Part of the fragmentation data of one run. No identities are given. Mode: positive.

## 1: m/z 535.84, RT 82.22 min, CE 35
strong (>30%): 474.9908 329.3027 478.3019 503.0406 415.7950 431.1273 518.7809 309.2579
medium (5-30%): 401.2448 237.8993

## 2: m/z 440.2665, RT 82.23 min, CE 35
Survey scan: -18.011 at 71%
strong (>30%): 422.1370 303.3217 423.3535
medium (5-30%): 381.9906 343.1567 363.2173 405.2321 359.2751 324.3989 275.0412 217.2760 281.2972 341.8584 403.7619

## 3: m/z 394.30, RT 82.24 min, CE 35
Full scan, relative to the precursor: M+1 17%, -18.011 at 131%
strong (>30%): 341.1844 271.2415 377.2114 376.2505 386.4736 199.2403
medium (5-30%): 165.0313 288.0860 384.8931 369.2552 158.9828 345.0282 161.0384 326.9837

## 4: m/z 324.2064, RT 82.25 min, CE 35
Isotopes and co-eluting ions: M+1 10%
strong (>30%): 268.2104
medium (5-30%): 212.0966

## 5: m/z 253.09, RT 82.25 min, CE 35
strong (>30%): 235.0901 151.1477 217.2611
medium (5-30%): 207.1925 211.1943 136.9171 198.9978 238.0365 225.1528 185.0514 177.1405 244.0981 155.0049 197.0734

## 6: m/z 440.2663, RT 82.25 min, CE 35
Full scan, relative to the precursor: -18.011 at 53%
strong (>30%): 422.2441 259.1809 405.1190 380.1761
medium (5-30%): 391.4735 403.9695 203.1228 221.2050 271.1087 394.4515 343.2167 225.0264 397.1208 283.0539

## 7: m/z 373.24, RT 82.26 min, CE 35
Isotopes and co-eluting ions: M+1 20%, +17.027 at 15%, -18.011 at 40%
strong (>30%): 354.9860 355.9292 279.2058
medium (5-30%): 241.0566 264.9882 283.1060 183.1155 229.8596 259.2878 242.7896 269.0361 358.1899 211.0089
weak (<5%): 150.9296

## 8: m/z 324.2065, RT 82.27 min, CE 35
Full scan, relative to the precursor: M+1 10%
strong (>30%): 268.2642

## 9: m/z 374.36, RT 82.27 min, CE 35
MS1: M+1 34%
strong (>30%): 326.3956
medium (5-30%): 338.3777 357.1544 122.0679 283.2860 280.0868 329.9919 210.0995
weak (<5%): 180.7909 329.0998

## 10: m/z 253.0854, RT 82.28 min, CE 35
strong (>30%): 235.0682 150.9938 225.2251
medium (5-30%): 211.1620 154.9866 231.7984 217.1095 209.0546 159.1053 238.1463 91.1279 197.1819 105.0083 128.9100

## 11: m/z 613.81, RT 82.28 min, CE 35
strong (>30%): 595.8415 443.3904 304.3475
medium (5-30%): 405.5239

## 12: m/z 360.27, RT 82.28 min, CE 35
strong (>30%): 310.9099 342.1019 183.2116
medium (5-30%): 343.2527 301.0370 325.1510 252.2341 247.1022 265.3001 324.2222 193.0140 176.9629 314.2551 223.0550

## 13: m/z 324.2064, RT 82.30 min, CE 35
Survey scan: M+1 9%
strong (>30%): 268.1371

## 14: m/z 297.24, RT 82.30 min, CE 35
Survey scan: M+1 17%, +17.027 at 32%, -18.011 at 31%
strong (>30%): 279.2375
medium (5-30%): 261.0712 239.2417 242.9382 225.0399
weak (<5%): 183.0890 251.3004

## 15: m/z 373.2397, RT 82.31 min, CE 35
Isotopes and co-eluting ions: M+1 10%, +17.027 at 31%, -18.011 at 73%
strong (>30%): 355.2779 281.0600
medium (5-30%): 343.3625 331.0681 313.2083 173.2115 265.2638 284.2731 161.0711 354.0197 255.3046 344.7950 327.3491 329.9526

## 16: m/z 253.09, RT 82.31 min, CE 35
strong (>30%): 235.1105 217.1948
medium (5-30%): 151.1407 189.1633 211.0102 207.0037 198.1230 179.1962 146.9736 183.1190
weak (<5%): 225.1874 102.9839 155.0269 151.9649

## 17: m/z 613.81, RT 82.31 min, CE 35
strong (>30%): 596.1110 357.9833
medium (5-30%): 519.4406 433.5030 553.4172 490.4850 510.8431 404.2571 562.2336 488.2318 317.0618 392.1414

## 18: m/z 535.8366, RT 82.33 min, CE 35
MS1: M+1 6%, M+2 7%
strong (>30%): 517.4875 518.4294 494.0840 499.0974 458.2726 449.2479
medium (5-30%): 509.7404 378.1209 302.3171 233.0863 500.1170 387.4205

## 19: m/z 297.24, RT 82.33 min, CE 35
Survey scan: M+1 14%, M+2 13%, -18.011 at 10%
strong (>30%): 279.2064
medium (5-30%): 239.1275 243.1443

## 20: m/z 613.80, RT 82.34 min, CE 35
strong (>30%): 595.5320 387.4141 498.4468 289.9429 379.6560 383.1588 507.3891 567.8099

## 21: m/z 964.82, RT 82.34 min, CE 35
strong (>30%): 609.0994 632.7012 542.6978

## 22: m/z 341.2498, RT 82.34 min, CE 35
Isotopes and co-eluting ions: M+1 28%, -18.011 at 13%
strong (>30%): 324.3652
medium (5-30%): 293.0888 233.2710 321.9664 296.7615 288.8366 146.9148
weak (<5%): 176.1732 311.3182 120.9940 189.0486

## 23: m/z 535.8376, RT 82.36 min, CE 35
strong (>30%): 517.3661 498.8478 518.1435 527.2371 385.1117 361.0142 533.5491 464.7633 494.7266 475.5720 254.9532 416.0685
medium (5-30%): 512.5455 500.4794

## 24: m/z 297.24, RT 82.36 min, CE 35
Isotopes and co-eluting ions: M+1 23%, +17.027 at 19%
strong (>30%): 279.2349
medium (5-30%): 242.9439 237.1767 261.1459 288.2386

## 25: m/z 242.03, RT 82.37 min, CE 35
strong (>30%): 200.8289
medium (5-30%): 221.2175 222.9595 198.1001 214.1426

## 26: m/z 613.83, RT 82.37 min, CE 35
strong (>30%): 596.2737
medium (5-30%): 271.2586 590.7682 212.0895 367.0222 357.3787 309.2757 567.1059 585.3475 579.6965 525.6101

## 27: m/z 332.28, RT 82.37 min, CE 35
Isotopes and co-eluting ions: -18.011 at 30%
strong (>30%): 197.1375 282.9960 315.1882 301.0725 242.8842 226.7704
medium (5-30%): 236.8536 167.0759 225.1799 290.7939

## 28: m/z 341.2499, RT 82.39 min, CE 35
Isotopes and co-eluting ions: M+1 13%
strong (>30%): 325.2412
weak (<5%): 307.2512

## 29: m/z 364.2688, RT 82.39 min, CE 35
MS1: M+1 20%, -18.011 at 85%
strong (>30%): 346.2372 203.1337 347.0912 305.1747 329.0078
medium (5-30%): 304.1938 269.0495 182.1140 219.1484 315.3303 355.4025 149.0243 309.3325 333.1368

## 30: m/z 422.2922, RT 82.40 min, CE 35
strong (>30%): 265.3300 404.1495 404.9784 381.1885
medium (5-30%): 355.2905 377.2556 201.0431 183.0308 191.0239 228.9114 372.7491 292.1799 406.4878 387.1015

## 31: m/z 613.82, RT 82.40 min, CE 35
strong (>30%): 596.4625
medium (5-30%): 595.2017

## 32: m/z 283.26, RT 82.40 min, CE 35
strong (>30%): 265.2422
medium (5-30%): 247.1788 274.1946
weak (<5%): 162.9520 225.0394 154.9972 228.9595 195.0970 241.0177 135.0050

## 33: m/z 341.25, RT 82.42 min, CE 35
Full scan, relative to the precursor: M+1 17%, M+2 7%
strong (>30%): 323.2563
medium (5-30%): 247.3031

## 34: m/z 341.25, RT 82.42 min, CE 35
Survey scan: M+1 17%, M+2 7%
strong (>30%): 325.2387

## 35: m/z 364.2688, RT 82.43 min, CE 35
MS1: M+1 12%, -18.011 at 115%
strong (>30%): 347.0852 329.1937
medium (5-30%): 346.1361 321.2819 333.0448 267.2293 237.2380 182.1314 274.0191 228.8286 139.8194

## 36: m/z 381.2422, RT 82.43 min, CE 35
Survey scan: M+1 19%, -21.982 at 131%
strong (>30%): 363.3250
medium (5-30%): 364.7055
weak (<5%): 291.0389 221.0450

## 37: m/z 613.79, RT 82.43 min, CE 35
strong (>30%): 546.0554 595.6102 323.3604 528.4935 381.0704 474.1436 577.8733 525.0841
medium (5-30%): 310.1614 577.2386 403.3538 596.4359 271.3068 311.2695

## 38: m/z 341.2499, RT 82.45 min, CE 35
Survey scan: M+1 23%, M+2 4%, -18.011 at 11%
strong (>30%): 323.2585
weak (<5%): 305.1844

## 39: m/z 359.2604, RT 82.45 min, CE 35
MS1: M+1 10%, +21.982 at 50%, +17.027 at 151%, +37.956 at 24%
strong (>30%): 341.2596 251.2875
medium (5-30%): 265.3025 247.2788 342.4142
weak (<5%): 323.1071

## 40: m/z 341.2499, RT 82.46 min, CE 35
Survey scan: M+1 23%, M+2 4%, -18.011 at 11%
strong (>30%): 325.2438

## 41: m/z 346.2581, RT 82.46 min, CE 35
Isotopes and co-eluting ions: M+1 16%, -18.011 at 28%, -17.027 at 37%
strong (>30%): 328.9316 337.3536 328.1362 310.2664 275.2078 211.2528 199.1367
medium (5-30%): 224.9365 316.2939 305.8736 252.8729 319.1871 120.8916 315.1352

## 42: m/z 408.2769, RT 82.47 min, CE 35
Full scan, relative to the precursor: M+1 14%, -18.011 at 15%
strong (>30%): 318.9770 390.2395 341.3396
medium (5-30%): 380.2913 360.1550 323.1446 338.7823 391.1653 363.1227 367.9083 241.0565 367.0898 143.1044 305.1362

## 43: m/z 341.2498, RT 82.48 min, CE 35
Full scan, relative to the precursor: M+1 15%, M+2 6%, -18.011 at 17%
strong (>30%): 323.2587
medium (5-30%): 247.2731

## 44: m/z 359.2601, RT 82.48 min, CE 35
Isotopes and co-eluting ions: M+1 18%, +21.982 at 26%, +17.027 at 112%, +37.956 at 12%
strong (>30%): 341.2795
medium (5-30%): 265.2627

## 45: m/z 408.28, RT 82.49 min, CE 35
strong (>30%): 341.1765 390.3571 318.8356 373.0127
medium (5-30%): 323.2736 236.2038 187.0540 336.7865 209.1671 239.1880 356.0025 324.1150 313.0370 355.3388

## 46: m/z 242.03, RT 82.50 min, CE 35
strong (>30%): 200.9117 224.2206 232.9246
medium (5-30%): 214.2637 110.0451 153.9685 171.9927 198.0103 181.9810 149.0097
weak (<5%): 157.9946 139.9704

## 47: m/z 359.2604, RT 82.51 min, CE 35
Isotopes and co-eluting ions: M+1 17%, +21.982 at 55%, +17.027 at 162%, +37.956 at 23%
strong (>30%): 341.2805
medium (5-30%): 251.0833
weak (<5%): 331.2589

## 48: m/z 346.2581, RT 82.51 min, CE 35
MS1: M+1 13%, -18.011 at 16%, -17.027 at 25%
strong (>30%): 328.1710 329.0752 275.2998 293.3218 311.1979
medium (5-30%): 297.2175 279.1695 326.3081 297.8586 167.0886 175.2017 138.8369 299.8980 108.9384

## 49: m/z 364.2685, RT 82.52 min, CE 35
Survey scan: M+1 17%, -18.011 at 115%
strong (>30%): 346.0976 295.3156 318.7673 347.1475 355.7146
medium (5-30%): 252.2174 122.9423 266.0368 136.9373 151.0902 207.2354 328.9177 227.1097 351.3102

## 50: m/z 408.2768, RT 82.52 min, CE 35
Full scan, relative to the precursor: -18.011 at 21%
strong (>30%): 341.2158 391.2769 372.9616 318.7347 380.1751
medium (5-30%): 164.9636 390.6518 337.1779 265.1346 136.8987 210.9864 287.2406 399.7627 135.1346

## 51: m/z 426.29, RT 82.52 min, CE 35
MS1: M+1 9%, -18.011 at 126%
strong (>30%): 408.2357 391.1082
medium (5-30%): 395.2459 382.1381 407.2705 385.9893 375.1078 398.4501 146.0128 406.2019 300.0964 409.1497 227.0673 228.0236

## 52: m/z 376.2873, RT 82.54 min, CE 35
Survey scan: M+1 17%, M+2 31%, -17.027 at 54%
strong (>30%): 341.3514 359.1064
medium (5-30%): 295.3317 168.9339 291.2040 316.3505 358.0060 331.9606 326.9228 135.0681 165.1290 288.1874 307.2733 278.8884

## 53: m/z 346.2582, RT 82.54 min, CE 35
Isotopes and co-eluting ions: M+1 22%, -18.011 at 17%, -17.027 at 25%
strong (>30%): 329.1125 328.0604 225.0990 310.3151
medium (5-30%): 279.3275 223.1815 154.9018 296.9760 269.2637 253.1492 293.3073 247.2853 250.9791 217.1371

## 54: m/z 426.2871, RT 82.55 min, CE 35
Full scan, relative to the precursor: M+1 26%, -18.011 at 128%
strong (>30%): 408.2517 409.1961
medium (5-30%): 391.0813 417.7249 382.2150 134.0849 328.3193 172.9192 326.0029 296.0514
weak (<5%): 222.1992 168.1410

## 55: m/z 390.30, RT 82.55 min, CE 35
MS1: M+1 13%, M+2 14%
strong (>30%): 341.2493
medium (5-30%): 359.0039 237.8904 165.0635
weak (<5%): 276.1675

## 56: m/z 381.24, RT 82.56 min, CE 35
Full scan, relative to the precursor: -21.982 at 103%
strong (>30%): 363.3968
medium (5-30%): 334.7484 364.3279
weak (<5%): 344.9809

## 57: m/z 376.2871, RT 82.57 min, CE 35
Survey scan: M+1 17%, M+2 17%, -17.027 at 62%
strong (>30%): 358.6810 341.3106 327.1002
medium (5-30%): 359.4193 332.0671 344.3658 287.0138 345.1995 323.2668 174.8226 265.2231 322.2144
weak (<5%): 173.1086 267.1273

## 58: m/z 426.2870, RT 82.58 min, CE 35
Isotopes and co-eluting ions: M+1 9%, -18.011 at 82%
strong (>30%): 408.1144
medium (5-30%): 409.4819 391.2782 368.0012 305.2474 395.0589 339.4208 390.0436 396.8464 222.1915 320.2006 308.1793 241.1581 340.3420

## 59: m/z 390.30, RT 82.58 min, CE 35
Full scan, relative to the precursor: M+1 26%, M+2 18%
strong (>30%): 341.2613
medium (5-30%): 359.1139

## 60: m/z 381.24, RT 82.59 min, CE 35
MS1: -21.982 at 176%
strong (>30%): 363.3301
medium (5-30%): 321.1729 353.2385
weak (<5%): 335.1707

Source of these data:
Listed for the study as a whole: food metagenome, blank sample
Instrument: LTQ-FT (Thermo Fisher Scientific)
Run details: food: Lactic acid bacteria beverages; organism: food metagenome
Project: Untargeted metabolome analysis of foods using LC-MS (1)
